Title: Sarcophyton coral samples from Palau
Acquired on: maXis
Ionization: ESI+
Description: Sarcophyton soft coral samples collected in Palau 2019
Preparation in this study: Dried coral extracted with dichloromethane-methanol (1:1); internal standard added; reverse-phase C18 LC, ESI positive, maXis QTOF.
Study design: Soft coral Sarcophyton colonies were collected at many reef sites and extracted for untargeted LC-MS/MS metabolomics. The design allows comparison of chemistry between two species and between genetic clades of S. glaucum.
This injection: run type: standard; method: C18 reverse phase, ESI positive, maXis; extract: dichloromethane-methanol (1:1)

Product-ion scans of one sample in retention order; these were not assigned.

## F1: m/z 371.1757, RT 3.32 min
**MAJOR (over 50%)** 371.177
**MODERATE (10 to 50%)** 173.114; 271.925; 123.057; 355.181; 313.931; 369.199; 269.929; 329.170; 247.920

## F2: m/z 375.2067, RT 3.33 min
**MAJOR (over 50%)** 375.207
**MODERATE (10 to 50%)** 373.191; 275.114
**MINOR (up to 10%)** 276.118; 189.072; 247.117; 173.073; 151.089; 81.041; 177.069

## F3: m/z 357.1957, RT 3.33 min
**MAJOR (over 50%)** 357.197
**MODERATE (10 to 50%)** 355.180; 189.070; 341.199; 145.078
**MINOR (up to 10%)** 209.118; 147.096; 123.058; 211.052; 205.103

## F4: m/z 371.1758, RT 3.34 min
**MAJOR (over 50%)** 371.175
**MODERATE (10 to 50%)** 245.103; 355.183; 193.076; 355.948; 247.120; 369.161; 121.042; 313.139; 123.056

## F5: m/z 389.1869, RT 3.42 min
**MAJOR (over 50%)** 389.185
**MODERATE (10 to 50%)** 387.206; 387.172; 373.192; 341.174; 345.197; 343.215; 233.101; 331.176; 359.177

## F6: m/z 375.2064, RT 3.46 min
**MAJOR (over 50%)** 375.206; 373.191
**MODERATE (10 to 50%)** 231.120; 275.112
**MINOR (up to 10%)** 147.095; 271.119; 191.091; 277.133; 331.188; 357.201

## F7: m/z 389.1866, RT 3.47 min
**MAJOR (over 50%)** 389.185
**MODERATE (10 to 50%)** 387.208; 387.172; 233.103; 343.182; 331.144
**MINOR (up to 10%)** 291.149; 107.059; 261.136; 359.179

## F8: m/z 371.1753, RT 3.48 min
**MAJOR (over 50%)** 371.175
**MODERATE (10 to 50%)** 355.179; 369.199; 231.124; 161.077; 327.147; 271.120; 207.084
**MINOR (up to 10%)** 273.132; 123.056

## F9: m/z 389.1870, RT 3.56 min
**MAJOR (over 50%)** 389.183
**MODERATE (10 to 50%)** 387.207; 387.170; 259.119; 219.083; 145.083; 343.176; 357.153
**MINOR (up to 10%)** 189.070; 341.171

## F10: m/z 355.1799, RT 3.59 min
**MAJOR (over 50%)** 355.180
**MODERATE (10 to 50%)** 341.203; 353.163; 157.080; 265.096; 133.082; 123.055; 259.117; 137.073; 151.089

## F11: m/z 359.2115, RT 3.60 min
**MAJOR (over 50%)** 359.213
**MODERATE (10 to 50%)** 231.121; 341.200; 357.196
**MINOR (up to 10%)** 259.116; 357.161; 161.074; 243.121; 232.126; 157.078

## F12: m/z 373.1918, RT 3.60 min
**MAJOR (over 50%)** 373.190
**MODERATE (10 to 50%)** 371.176; 355.178
**MINOR (up to 10%)** 107.060; 137.074; 329.169; 329.198; 58.930; 191.085; 356.178

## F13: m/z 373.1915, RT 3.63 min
**MAJOR (over 50%)** 373.192; 371.175
**MINOR (up to 10%)** 247.920; 247.116; 357.200; 273.135; 111.021; 311.934; 313.128; 229.908

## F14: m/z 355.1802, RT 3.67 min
**MAJOR (over 50%)** 355.180
**MODERATE (10 to 50%)** 93.041; 353.166; 159.099; 153.071; 179.089; 145.080; 181.003; 175.093; 131.066

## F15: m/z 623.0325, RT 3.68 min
**MAJOR (over 50%)** 623.032; 540.004
**MODERATE (10 to 50%)** 477.986; 558.016; 393.964; 475.989; 455.984; 415.967; 413.971; 541.008

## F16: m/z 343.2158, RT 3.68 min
**MAJOR (over 50%)** 343.216; 240.216
**MODERATE (10 to 50%)** 341.197; 341.166; 119.061
**MINOR (up to 10%)** 183.159; 145.080; 147.062; 153.004; 225.146

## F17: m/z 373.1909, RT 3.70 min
**MAJOR (over 50%)** 373.191
**MODERATE (10 to 50%)** 371.176
**MINOR (up to 10%)** 247.117; 329.166; 270.960; 355.178; 357.198; 355.948; 247.920; 137.074

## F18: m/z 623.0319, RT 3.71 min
**MAJOR (over 50%)** 623.032; 540.004
**MODERATE (10 to 50%)** 477.986; 558.015; 475.990; 393.964; 455.983; 415.967; 331.944; 413.972

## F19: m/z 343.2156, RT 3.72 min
**MAJOR (over 50%)** 343.213
**MODERATE (10 to 50%)** 240.217; 341.199; 145.082; 137.076
**MINOR (up to 10%)** 133.077; 155.065; 183.098; 135.057; 231.121

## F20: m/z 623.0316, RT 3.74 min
**MAJOR (over 50%)** 623.032; 540.004
**MODERATE (10 to 50%)** 477.986; 558.015; 475.990; 393.964; 455.984; 415.967; 413.971
**MINOR (up to 10%)** 541.009

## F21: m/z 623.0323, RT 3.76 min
**MAJOR (over 50%)** 623.032; 540.005
**MODERATE (10 to 50%)** 477.986; 558.017; 393.965; 475.991; 455.984; 413.971; 415.966
**MINOR (up to 10%)** 541.006

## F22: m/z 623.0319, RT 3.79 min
**MAJOR (over 50%)** 623.032; 540.004
**MODERATE (10 to 50%)** 477.986; 558.016; 475.989; 393.964; 455.983; 415.966; 413.971
**MINOR (up to 10%)** 541.008

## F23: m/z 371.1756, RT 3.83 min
**MAJOR (over 50%)** 371.175
**MODERATE (10 to 50%)** 369.160; 355.180; 109.037; 121.039; 369.197; 327.181; 245.098; 191.048; 219.086

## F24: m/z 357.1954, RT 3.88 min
**MAJOR (over 50%)** 357.197
**MODERATE (10 to 50%)** 355.179; 339.182; 145.083
**MINOR (up to 10%)** 209.114; 121.076; 231.122; 165.108; 165.073; 243.120

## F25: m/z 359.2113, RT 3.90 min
**MAJOR (over 50%)** 359.211
**MODERATE (10 to 50%)** 357.195
**MINOR (up to 10%)** 145.079; 357.163; 157.083; 211.138; 183.098; 177.072; 243.122; 273.132

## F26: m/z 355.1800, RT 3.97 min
**MAJOR (over 50%)** 355.179
**MODERATE (10 to 50%)** 353.164; 159.096; 119.062; 145.081; 137.074
**MINOR (up to 10%)** 329.166; 297.129; 181.085; 171.101

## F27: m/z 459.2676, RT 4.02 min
**MAJOR (over 50%)** 343.214
**MODERATE (10 to 50%)** 344.218; 140.047; 325.203
**MINOR (up to 10%)** 389.226; 139.013; 457.257; 255.076; 155.065; 175.128

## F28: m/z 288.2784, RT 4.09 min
**MAJOR (over 50%)** 288.278
**MODERATE (10 to 50%)** 106.061; 88.048
**MINOR (up to 10%)** 157.080; 159.094; 147.096; 133.079; 171.097; 81.041; 119.061

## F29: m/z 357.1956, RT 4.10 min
**MAJOR (over 50%)** 357.196
**MODERATE (10 to 50%)** 355.180; 159.096; 133.078; 201.109; 131.063
**MINOR (up to 10%)** 173.076; 199.132; 145.079; 91.025

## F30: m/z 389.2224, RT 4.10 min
**MAJOR (over 50%)** 389.223; 387.206
**MODERATE (10 to 50%)** 261.100; 247.116; 357.201; 207.052; 359.182; 387.167; 203.055; 131.062
